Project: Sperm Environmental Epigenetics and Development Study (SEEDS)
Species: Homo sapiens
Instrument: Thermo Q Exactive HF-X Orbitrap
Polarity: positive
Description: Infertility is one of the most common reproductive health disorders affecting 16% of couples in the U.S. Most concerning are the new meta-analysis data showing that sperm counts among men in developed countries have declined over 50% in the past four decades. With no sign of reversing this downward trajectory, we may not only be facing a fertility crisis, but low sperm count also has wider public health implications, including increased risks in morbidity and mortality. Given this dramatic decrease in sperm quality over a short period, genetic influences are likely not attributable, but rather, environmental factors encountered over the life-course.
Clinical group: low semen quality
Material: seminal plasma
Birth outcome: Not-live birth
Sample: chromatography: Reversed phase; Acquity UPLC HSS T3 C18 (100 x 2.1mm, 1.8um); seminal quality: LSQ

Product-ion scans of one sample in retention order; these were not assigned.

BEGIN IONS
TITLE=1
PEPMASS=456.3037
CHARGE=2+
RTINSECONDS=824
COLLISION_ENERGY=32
447.8010 450
447.2955 999
446.7893 157
441.9102 249
438.7935 156
438.2973 459
433.7968 173
433.2979 158
424.7972 193
424.2947 428
415.2896 198
411.8647 199
203.8831 267
81.0700 333
END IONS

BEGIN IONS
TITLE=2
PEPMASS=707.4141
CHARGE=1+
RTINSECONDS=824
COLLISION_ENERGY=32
707.4139 999
689.4015 99
302.7758 65
277.1674 30
80.9477 33
END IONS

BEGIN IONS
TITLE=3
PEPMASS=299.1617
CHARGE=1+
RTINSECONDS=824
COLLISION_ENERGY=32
285.8623 445
285.1368 422
285.0309 510
283.0480 517
271.8582 387
270.8143 362
255.8607 736
254.8564 370
215.1436 338
197.1901 294
129.0553 999
84.9596 651
81.0706 293
80.9483 241
END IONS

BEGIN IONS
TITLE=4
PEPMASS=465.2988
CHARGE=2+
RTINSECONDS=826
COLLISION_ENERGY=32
465.3055 999
456.7947 91
456.2893 201
455.7789 105
447.2779 116
442.2899 98
433.2890 99
424.2937 98
302.8193 73
209.8800 68
177.1396 69
96.8214 62
81.0703 84
80.9479 78
END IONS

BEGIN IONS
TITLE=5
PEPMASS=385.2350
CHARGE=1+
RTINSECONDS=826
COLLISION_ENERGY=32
385.2348 999
367.2235 8
END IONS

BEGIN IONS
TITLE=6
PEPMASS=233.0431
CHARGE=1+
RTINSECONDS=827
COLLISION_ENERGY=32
219.0621 71
219.0285 239
205.0108 128
201.0450 999
191.0586 153
189.0158 87
186.9979 54
183.0332 76
173.0487 769
155.0381 243
100.9911 77
99.0805 85
84.9598 198
56.9649 52
END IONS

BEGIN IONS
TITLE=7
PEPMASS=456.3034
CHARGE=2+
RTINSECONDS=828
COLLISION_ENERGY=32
456.3071 999
447.7946 125
447.2989 240
441.9104 147
438.2904 129
433.2993 104
424.2922 92
415.2878 70
411.8649 128
393.8489 82
217.8591 88
203.8802 88
81.0699 118
80.9478 63
END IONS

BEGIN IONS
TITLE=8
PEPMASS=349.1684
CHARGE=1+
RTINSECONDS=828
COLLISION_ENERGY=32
335.1525 851
317.1411 373
279.0913 59
102.9706 56
84.9598 999
END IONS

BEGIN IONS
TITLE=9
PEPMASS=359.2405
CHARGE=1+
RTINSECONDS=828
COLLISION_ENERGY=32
359.2395 999
341.2133 47
313.2031 21
302.8073 23
148.8334 19
121.0635 19
109.9759 24
99.1254 19
82.9451 29
80.9473 23
END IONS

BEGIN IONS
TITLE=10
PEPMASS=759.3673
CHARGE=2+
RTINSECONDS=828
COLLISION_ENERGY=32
920.8222 112
757.8604 287
741.4339 167
740.4575 173
612.8903 136
599.8929 225
598.8899 999
596.8967 308
584.9008 110
453.9251 112
439.9140 404
437.9254 140
405.8747 123
397.9014 111
END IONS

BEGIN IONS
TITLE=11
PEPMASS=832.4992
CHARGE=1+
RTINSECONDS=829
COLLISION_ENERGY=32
832.5002 999
814.4935 320
780.5073 70
191.6943 66
59.7355 56
END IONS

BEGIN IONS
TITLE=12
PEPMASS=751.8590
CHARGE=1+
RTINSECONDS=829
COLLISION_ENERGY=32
129.6475 999
80.6887 970
66.5174 845
END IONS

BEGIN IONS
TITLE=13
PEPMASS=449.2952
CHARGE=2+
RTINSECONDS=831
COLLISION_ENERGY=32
440.7944 756
440.2912 999
439.7874 274
431.7925 354
431.2820 574
426.7954 225
426.2936 509
417.7923 340
417.2898 640
408.2771 403
96.9189 211
81.0697 324
71.3759 189
69.0698 276
END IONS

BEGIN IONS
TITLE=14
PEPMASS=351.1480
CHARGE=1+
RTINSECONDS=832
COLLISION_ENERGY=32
337.1320 999
336.9370 47
322.9553 283
319.1193 143
304.9424 240
274.9810 71
258.8631 45
220.8837 174
218.8689 224
202.8729 187
201.8669 47
84.9597 642
END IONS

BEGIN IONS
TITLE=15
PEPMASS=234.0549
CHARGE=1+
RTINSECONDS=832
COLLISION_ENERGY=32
220.0285 297
202.0476 985
192.0635 188
174.0511 654
173.0496 254
158.9760 201
156.0420 241
145.0494 999
102.9479 209
90.9479 294
84.9597 230
72.9377 266
71.9293 148
55.9350 208
END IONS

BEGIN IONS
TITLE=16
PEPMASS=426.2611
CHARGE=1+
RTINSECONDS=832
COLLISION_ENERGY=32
302.8182 964
81.0704 999
80.9486 809
END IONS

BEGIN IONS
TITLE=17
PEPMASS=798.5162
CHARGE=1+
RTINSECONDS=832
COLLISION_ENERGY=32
798.5119 999
780.4885 153
464.3021 97
457.3898 66
302.7911 85
225.1132 67
END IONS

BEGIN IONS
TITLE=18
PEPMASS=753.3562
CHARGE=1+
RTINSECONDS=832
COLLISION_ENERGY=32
543.8366 391
439.9128 999
300.7300 348
80.9474 372
END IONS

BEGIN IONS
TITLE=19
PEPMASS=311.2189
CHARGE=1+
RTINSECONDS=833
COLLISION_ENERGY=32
311.2192 999
302.7917 17
296.9159 17
293.2104 22
225.0428 21
220.8843 11
218.8717 12
208.8848 14
107.0498 11
95.0844 10
84.9597 29
80.9477 20
END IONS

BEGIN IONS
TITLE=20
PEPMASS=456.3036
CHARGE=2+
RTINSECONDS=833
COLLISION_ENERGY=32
456.3037 999
447.7974 191
447.2981 413
446.7957 138
441.9094 220
438.2906 140
433.8002 84
433.2994 182
424.2969 99
415.2934 81
411.8628 221
203.8806 143
201.8654 97
81.0703 119
END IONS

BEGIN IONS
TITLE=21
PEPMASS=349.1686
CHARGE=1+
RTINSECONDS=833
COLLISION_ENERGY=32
335.1530 999
317.1431 257
272.9841 178
84.9590 124
END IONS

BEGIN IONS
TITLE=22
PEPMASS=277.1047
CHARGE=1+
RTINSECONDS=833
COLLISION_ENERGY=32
277.1055 296
235.1693 999
208.8852 89
190.8739 45
179.1071 156
84.9597 62
72.9373 42
57.0702 91
END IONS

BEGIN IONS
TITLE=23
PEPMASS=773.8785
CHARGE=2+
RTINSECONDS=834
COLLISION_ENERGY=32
917.8294 221
916.8386 349
771.8743 159
758.8635 160
757.8708 346
755.5109 539
612.8895 187
599.8978 310
598.8916 999
596.8949 323
594.8900 143
584.9099 261
453.9212 174
439.9148 375
END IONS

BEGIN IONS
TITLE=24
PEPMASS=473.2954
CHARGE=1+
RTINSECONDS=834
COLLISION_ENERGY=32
473.3024 999
464.7970 185
464.2838 440
455.2916 340
450.2795 224
440.7759 157
432.2790 194
81.0698 246
80.9478 269
69.0700 151
END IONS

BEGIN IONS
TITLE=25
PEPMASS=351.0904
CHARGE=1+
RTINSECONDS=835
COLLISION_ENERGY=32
351.0940 999
337.1287 359
322.9566 997
304.9440 829
302.8128 136
286.9330 99
274.9805 216
272.9839 105
220.8840 645
218.8678 708
203.8784 122
202.8732 633
201.8688 121
84.9604 209
END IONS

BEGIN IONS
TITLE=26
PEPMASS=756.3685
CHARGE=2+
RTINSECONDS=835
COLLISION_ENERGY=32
916.8544 139
914.8489 211
739.5007 148
738.4883 999
610.9052 119
599.8942 184
598.8934 574
596.9000 329
584.9088 136
448.3017 420
439.9225 225
437.9217 131
430.2970 93
420.2788 129
END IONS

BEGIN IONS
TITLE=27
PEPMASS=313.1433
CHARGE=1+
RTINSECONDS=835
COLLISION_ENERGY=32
300.0616 58
299.1320 49
299.0620 999
297.0420 78
296.9545 134
283.0295 184
281.0498 220
278.9424 59
265.0224 54
202.8758 49
149.0237 194
91.0544 401
84.9600 65
80.9487 68
END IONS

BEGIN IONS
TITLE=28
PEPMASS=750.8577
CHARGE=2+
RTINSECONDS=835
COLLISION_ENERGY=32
810.7288 291
757.8373 326
733.4040 483
732.4635 269
612.8885 253
599.8969 352
598.8918 999
596.8983 500
524.3408 265
453.9236 237
440.9312 276
439.9199 766
435.9305 328
273.7942 250
END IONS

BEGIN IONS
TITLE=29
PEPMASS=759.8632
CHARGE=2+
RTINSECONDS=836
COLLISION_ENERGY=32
920.8431 99
757.8621 235
612.8826 73
600.8931 115
599.8922 356
598.8915 999
596.8976 75
584.9097 106
453.9305 96
440.9185 84
439.9158 343
435.9189 102
405.8752 110
397.9052 74
END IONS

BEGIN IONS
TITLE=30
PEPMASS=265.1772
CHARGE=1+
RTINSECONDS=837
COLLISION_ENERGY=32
251.0056 465
237.9120 326
236.9539 500
227.9532 999
224.8788 302
220.9951 795
220.9477 321
218.9166 316
208.8834 367
202.9854 667
146.9729 469
96.9373 378
84.9597 406
72.9370 398
END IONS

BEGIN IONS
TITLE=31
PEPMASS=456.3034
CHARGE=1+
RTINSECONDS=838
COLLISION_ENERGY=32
456.3034 999
447.8092 225
447.2995 685
446.7943 251
441.9149 266
438.7902 286
424.2922 363
411.8633 356
393.8555 252
261.9350 269
208.8834 245
203.8804 453
81.0702 376
80.9477 207
END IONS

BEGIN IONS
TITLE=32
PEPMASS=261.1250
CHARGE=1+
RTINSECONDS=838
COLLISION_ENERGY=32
261.1284 999
247.0505 16
233.1072 15
232.8801 7
220.8828 10
214.9639 10
214.9219 14
205.0835 7
204.9383 11
201.0443 13
186.9298 11
153.0233 21
135.0135 32
84.9595 14
END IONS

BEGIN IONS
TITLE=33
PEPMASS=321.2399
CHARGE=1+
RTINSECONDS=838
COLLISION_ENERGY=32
312.8906 417
306.9407 999
302.7672 837
222.8837 834
220.8669 689
204.8751 635
189.0437 617
80.9478 681
END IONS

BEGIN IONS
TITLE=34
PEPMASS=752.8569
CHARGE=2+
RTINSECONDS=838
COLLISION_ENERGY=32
757.8699 168
734.4409 363
711.7974 153
599.8870 375
598.8959 999
596.8962 172
584.8976 153
552.8466 157
440.9208 170
439.9172 651
435.9204 193
418.2639 197
405.8658 159
309.8190 164
END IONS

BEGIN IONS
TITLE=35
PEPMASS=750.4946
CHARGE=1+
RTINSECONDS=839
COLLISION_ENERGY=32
94.1943 821
80.9482 999
END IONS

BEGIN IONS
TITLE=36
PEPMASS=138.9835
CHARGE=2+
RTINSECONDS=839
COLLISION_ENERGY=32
148.8342 886
141.9945 999
127.8781 854
126.8070 776
END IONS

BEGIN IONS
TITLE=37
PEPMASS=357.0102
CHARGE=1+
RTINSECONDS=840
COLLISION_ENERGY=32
86.0962 999
END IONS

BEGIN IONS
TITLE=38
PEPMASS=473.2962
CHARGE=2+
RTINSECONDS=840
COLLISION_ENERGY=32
473.2974 999
464.7853 79
464.2910 258
455.2820 100
450.7939 94
450.2896 123
441.2908 75
432.2810 63
165.0563 77
147.0447 87
123.0436 104
107.0497 61
81.0700 87
80.9479 66
END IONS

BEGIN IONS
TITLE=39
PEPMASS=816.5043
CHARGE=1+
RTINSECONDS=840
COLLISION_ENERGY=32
816.5076 999
798.5003 212
771.4831 51
544.3427 54
539.8910 42
482.2874 133
382.1913 56
209.8806 41
159.9739 42
105.0716 49
END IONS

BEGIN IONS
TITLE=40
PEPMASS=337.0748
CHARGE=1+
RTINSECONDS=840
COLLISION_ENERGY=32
337.0759 999
322.9217 26
318.2162 36
308.9696 56
308.8979 29
305.1230 30
304.9436 27
290.9622 58
258.8628 30
220.8826 104
218.8673 176
208.8847 55
202.8728 75
190.8740 28
END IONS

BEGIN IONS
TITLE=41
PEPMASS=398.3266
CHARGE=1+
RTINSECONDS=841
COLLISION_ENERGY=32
398.3299 998
353.0412 116
195.0099 91
85.0285 999
END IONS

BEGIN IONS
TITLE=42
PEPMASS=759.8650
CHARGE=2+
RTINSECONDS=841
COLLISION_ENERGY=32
757.8698 268
612.8932 100
600.8953 86
599.8910 330
598.8909 999
597.9083 94
596.9015 148
584.8947 94
453.9331 122
440.9154 96
439.9158 401
435.9196 117
405.8739 126
397.9103 98
END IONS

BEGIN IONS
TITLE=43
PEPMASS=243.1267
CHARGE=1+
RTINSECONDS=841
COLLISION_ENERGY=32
229.1124 999
220.8845 95
211.1003 180
196.9707 54
84.9600 44
56.9650 80
END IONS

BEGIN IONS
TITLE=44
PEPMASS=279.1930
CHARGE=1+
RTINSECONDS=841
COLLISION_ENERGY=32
279.1916 511
265.0240 50
247.0104 45
235.0102 65
216.9993 64
205.0002 45
167.0332 58
149.0235 999
95.0849 60
84.9592 60
81.0693 43
71.0852 49
57.0698 48
END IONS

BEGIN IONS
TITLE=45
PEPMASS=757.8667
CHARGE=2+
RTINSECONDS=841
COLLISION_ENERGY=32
917.8248 147
916.8437 315
771.8652 203
757.8594 550
612.8998 311
599.8962 300
598.8941 999
596.8947 310
594.8953 179
584.8971 170
453.9286 155
439.9134 363
405.8743 181
291.8062 137
END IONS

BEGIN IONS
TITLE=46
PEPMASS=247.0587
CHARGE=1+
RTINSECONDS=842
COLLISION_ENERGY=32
233.0437 999
232.9283 163
219.0272 992
215.0879 188
215.0314 273
214.9204 94
203.0317 430
201.0146 559
189.0177 531
184.9130 164
171.0069 479
159.0208 183
99.0799 94
84.9596 200
END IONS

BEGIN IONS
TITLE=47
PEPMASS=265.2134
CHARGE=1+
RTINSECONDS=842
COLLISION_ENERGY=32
265.2158 999
251.0096 194
237.9093 204
236.9578 201
234.9603 232
227.9507 514
220.9960 401
208.8832 215
202.9857 350
153.0735 219
146.9737 265
96.9376 230
84.9598 244
72.9374 195
END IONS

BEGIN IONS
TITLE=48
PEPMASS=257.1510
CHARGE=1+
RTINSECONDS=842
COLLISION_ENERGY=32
247.1222 560
243.0119 217
242.9322 999
229.1113 466
224.9163 244
216.8766 191
210.9388 185
200.9251 303
197.9574 281
196.9573 242
180.9623 159
84.9598 810
82.9452 212
80.9485 571
END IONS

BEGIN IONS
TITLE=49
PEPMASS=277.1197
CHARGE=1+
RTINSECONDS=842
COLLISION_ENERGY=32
277.1174 461
248.9307 60
235.2227 51
235.1694 999
219.1396 48
218.8643 51
208.8836 194
206.8695 61
191.8818 53
190.8744 94
179.1075 168
84.9598 100
72.9374 111
57.0703 81
END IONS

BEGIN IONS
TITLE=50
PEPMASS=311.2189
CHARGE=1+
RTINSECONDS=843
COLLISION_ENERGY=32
311.2198 999
296.9211 12
293.2101 14
225.0441 20
220.8855 12
218.8699 18
208.8830 19
190.8723 12
176.9845 11
144.9588 12
118.9332 10
95.0855 16
84.9594 32
80.9475 29
END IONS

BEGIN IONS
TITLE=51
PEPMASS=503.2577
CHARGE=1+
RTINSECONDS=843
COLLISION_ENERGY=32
503.2627 999
410.2052 352
180.0133 327
131.0858 399
123.0447 228
80.9475 407
79.0543 341
END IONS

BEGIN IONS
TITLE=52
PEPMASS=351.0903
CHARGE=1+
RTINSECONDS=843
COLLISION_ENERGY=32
351.0899 999
337.1351 110
336.9338 116
322.9572 581
319.2190 99
304.9439 429
274.9775 180
258.8629 87
220.8834 453
218.8685 464
202.8724 442
201.8617 93
200.8557 81
84.9603 87
END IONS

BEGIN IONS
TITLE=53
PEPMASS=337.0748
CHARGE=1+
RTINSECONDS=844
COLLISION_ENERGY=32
337.0772 999
322.9237 33
318.2137 36
308.9722 61
308.8996 58
290.9617 70
258.8634 31
230.8704 29
220.8845 114
218.8676 173
209.1155 44
208.8839 42
202.8740 89
201.8635 30
END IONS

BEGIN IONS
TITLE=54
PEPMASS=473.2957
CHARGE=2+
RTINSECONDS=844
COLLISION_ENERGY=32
614.0375 89
473.2959 999
464.7995 124
464.2889 242
455.7898 101
311.4951 93
165.0523 112
147.0439 93
123.0446 115
81.0698 122
80.9479 108
END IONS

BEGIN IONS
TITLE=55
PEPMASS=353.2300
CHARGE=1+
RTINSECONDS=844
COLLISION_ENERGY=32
353.2268 999
335.1870 42
324.9563 53
274.9802 52
266.9810 57
241.0763 57
158.9744 39
84.9596 53
80.9481 46
50.9169 43
END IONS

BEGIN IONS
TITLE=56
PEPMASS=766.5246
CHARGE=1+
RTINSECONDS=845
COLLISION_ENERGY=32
766.5240 999
748.5013 34
85.1643 39
72.8512 26
END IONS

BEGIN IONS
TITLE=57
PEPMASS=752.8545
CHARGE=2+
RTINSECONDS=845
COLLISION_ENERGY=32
734.4531 404
599.8859 399
598.8930 999
596.8876 189
584.8980 157
440.9188 169
439.9139 818
405.8804 221
381.7413 123
380.7490 178
319.7895 125
291.8020 161
211.8265 115
END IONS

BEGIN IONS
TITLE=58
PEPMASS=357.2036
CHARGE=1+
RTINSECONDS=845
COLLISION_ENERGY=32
357.2037 999
220.8849 5
END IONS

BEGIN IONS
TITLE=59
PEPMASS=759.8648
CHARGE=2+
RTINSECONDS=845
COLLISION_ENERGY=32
920.8293 97
757.8685 271
612.8959 94
600.8851 90
599.8929 345
598.8921 999
597.9040 91
596.8948 163
584.9118 111
453.9230 105
440.9172 74
439.9163 422
435.9229 86
405.8750 90
END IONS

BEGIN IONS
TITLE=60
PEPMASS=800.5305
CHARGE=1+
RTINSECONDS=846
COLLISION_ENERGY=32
800.5288 999
782.5182 115
466.3100 92
409.8035 68
355.8288 67
277.1729 77
81.0703 85
END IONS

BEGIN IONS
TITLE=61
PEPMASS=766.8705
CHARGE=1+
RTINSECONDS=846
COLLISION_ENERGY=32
676.5729 924
480.3135 877
226.0546 999
153.9323 838
80.9482 896
END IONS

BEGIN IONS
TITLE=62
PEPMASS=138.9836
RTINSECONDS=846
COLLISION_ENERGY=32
91.3585 812
76.1268 999
75.4690 817
END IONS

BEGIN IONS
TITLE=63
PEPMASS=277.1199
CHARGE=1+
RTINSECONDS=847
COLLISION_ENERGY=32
277.1167 83
262.9291 90
248.9325 64
248.8540 51
235.2232 59
235.1694 999
230.9200 47
208.8840 237
206.8652 56
190.8735 101
179.1088 151
84.9600 125
72.9372 111
57.0701 99
END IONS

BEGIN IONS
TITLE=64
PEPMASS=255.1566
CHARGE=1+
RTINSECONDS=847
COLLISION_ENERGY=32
241.0059 379
240.9390 135
227.0277 113
226.9829 194
222.9939 541
213.0108 503
208.9789 426
196.9578 162
194.9989 303
164.9883 208
146.9788 125
139.0734 128
84.9597 999
80.9480 126
END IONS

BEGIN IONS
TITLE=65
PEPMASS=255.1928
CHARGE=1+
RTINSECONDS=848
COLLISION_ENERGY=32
241.0062 375
240.9413 140
226.9817 256
222.9950 597
213.0100 572
208.9789 435
196.9576 235
196.9199 125
194.9996 294
190.9703 135
164.9885 236
139.0741 127
84.9598 999
80.9480 124
END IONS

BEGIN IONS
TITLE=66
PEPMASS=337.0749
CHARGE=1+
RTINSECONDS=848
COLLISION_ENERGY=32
337.0770 999
319.2222 50
308.9739 63
290.9637 62
220.8836 81
218.8670 181
209.1159 156
202.8728 153
195.0997 719
END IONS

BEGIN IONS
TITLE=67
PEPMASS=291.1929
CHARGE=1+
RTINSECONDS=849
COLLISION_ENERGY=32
291.1967 999
276.9413 30
263.8275 17
263.0922 25
259.1145 27
249.1865 105
220.8834 54
219.8747 34
218.8680 146
208.8836 45
202.8744 23
190.8720 20
176.0791 28
84.9599 24
END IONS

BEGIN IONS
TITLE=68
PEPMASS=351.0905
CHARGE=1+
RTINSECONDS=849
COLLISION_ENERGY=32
351.0923 999
340.9621 78
337.1356 63
336.9445 60
322.9571 482
304.9432 314
274.9824 97
258.8632 72
230.8683 68
220.8844 326
218.8692 347
202.8731 379
201.8643 76
84.9388 81
END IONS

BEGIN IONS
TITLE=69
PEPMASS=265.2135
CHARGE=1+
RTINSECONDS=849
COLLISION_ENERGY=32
251.0088 505
236.9547 430
232.9941 607
232.9345 491
227.9503 999
224.8782 596
223.1343 408
220.9953 985
208.8826 542
202.9856 889
176.9008 392
146.9741 699
84.9593 616
72.9367 483
END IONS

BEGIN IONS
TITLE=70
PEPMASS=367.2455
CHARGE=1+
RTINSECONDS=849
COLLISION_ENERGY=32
367.2413 999
219.2494 63
80.9477 172
END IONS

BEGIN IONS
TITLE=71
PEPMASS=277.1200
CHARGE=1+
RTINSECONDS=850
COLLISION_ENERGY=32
262.9246 111
248.9264 83
248.8491 70
236.8748 58
235.1698 999
230.9158 92
224.8761 72
208.8840 265
206.8674 55
190.8711 91
179.1085 153
84.9596 228
72.9374 135
57.0697 102
END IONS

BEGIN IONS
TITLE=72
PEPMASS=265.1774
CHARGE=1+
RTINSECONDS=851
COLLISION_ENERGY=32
251.0090 483
236.9578 305
234.9576 433
232.9932 342
232.9389 336
227.9536 472
220.9962 999
208.8849 484
206.8681 361
202.9862 783
190.9853 308
146.9749 485
96.9378 459
84.9600 699
END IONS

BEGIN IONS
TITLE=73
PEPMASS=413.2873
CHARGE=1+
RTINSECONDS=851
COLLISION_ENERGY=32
381.2931 296
301.1396 999
189.0167 413
183.2016 122
171.0065 187
80.9483 220
END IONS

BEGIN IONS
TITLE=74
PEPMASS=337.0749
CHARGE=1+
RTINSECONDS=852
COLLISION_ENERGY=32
337.0753 999
322.9080 41
319.2284 126
318.2130 80
308.9697 89
308.8969 42
301.2167 158
300.2049 62
290.9618 92
242.9059 44
220.8849 120
218.8683 204
208.8832 44
202.8729 115
END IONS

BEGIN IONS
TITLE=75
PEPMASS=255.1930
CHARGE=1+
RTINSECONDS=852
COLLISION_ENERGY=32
255.1935 999
241.0050 35
226.9834 18
222.9942 47
213.0106 42
208.9791 35
196.9572 20
194.9991 24
190.9689 15
168.9257 14
164.9886 19
139.0726 14
84.9598 89
80.9478 12
END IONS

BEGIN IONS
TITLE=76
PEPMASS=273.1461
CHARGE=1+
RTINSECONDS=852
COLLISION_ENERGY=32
220.8841 252
219.8757 83
218.8683 168
212.9730 56
203.8811 67
203.0675 62
202.8737 98
201.8655 63
185.0575 999
81.0315 47
67.9350 72
51.9405 52
END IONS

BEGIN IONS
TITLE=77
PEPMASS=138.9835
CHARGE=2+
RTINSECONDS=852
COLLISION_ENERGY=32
214.8343 965
81.5984 999
70.7034 849
55.9849 923
END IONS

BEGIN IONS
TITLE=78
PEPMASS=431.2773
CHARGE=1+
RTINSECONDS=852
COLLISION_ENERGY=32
431.2764 999
381.0968 24
281.3079 23
END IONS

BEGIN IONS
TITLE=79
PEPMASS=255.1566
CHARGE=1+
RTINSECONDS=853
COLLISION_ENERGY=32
241.0056 421
227.0258 121
226.9813 242
222.9934 551
213.0107 488
208.9786 424
196.9568 144
194.9989 254
190.9703 116
164.9886 211
146.9791 119
139.0729 135
84.9598 999
80.9477 108
END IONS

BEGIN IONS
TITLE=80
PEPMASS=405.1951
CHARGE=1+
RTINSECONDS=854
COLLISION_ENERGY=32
391.1792 999
373.1684 563
355.1589 50
291.0904 121
273.0790 101
END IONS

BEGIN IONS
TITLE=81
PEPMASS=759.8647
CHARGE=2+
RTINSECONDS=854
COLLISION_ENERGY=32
757.8665 277
612.8951 103
600.8898 96
599.8903 314
598.8924 999
597.9062 90
596.8970 185
584.9090 118
453.9267 127
440.9139 92
439.9155 402
437.9202 92
435.9193 96
405.8715 108
END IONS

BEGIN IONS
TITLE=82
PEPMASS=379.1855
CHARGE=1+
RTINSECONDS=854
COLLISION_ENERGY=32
379.1848 999
365.1642 15
347.1571 31
302.8017 19
80.9472 21
END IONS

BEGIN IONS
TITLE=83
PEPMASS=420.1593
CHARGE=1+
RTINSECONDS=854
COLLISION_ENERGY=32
420.1605 179
406.1511 207
388.1421 999
370.1302 115
334.1255 319
290.0270 168
288.0519 245
107.0499 232
80.9476 109
60.0508 91
END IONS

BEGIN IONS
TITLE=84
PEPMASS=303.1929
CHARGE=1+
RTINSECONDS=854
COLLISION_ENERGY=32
303.1967 999
275.8554 67
274.8527 183
270.9228 60
269.8654 65
256.8444 117
218.8885 125
216.8759 99
209.0536 70
200.8802 75
189.0441 73
88.0762 75
84.9596 57
71.0046 55
END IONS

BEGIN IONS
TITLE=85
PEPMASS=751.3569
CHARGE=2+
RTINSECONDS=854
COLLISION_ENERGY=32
600.8981 165
599.8911 417
598.8892 999
596.8965 337
504.6514 150
453.9339 183
439.9175 554
437.9132 158
435.9276 140
408.7365 142
405.8726 148
303.8030 152
291.8021 178
207.3552 130
END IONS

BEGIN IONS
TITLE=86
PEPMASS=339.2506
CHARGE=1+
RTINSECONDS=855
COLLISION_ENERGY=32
339.2507 999
202.8737 7
END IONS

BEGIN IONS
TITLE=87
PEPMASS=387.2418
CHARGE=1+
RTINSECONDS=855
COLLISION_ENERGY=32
387.2455 128
373.2264 999
355.2157 963
337.2048 499
319.1938 94
END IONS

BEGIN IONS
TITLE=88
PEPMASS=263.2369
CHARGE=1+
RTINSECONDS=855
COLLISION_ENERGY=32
245.2264 999
161.1335 239
149.1329 204
147.1174 289
135.1172 210
133.1010 311
123.1168 255
121.1013 250
119.0856 218
109.1013 398
107.0854 206
95.0857 556
81.0701 503
67.0547 189
END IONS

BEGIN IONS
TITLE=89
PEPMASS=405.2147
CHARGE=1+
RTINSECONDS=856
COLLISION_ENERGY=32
391.1973 758
389.1826 320
373.1870 999
371.1713 311
301.0945 62
262.0360 107
230.0450 105
201.0426 109
189.0071 152
174.9908 59
173.0115 115
170.9958 118
158.9960 65
80.9482 48
END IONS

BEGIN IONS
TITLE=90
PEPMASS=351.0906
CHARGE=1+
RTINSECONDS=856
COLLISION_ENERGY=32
351.0926 999
337.1274 55
322.9565 450
319.2121 59
304.9424 316
274.9789 134
258.8663 44
230.8698 78
220.8841 326
218.8676 336
202.8729 352
201.8667 68
139.0162 53
84.9379 54
END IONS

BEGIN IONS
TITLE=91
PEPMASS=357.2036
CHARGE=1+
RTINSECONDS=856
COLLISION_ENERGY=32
357.2047 999
325.1721 33
321.1194 37
308.9727 33
296.9517 67
296.2895 49
220.8836 52
218.8691 45
202.8748 69
195.0751 21
158.9624 22
86.0968 27
80.9476 45
END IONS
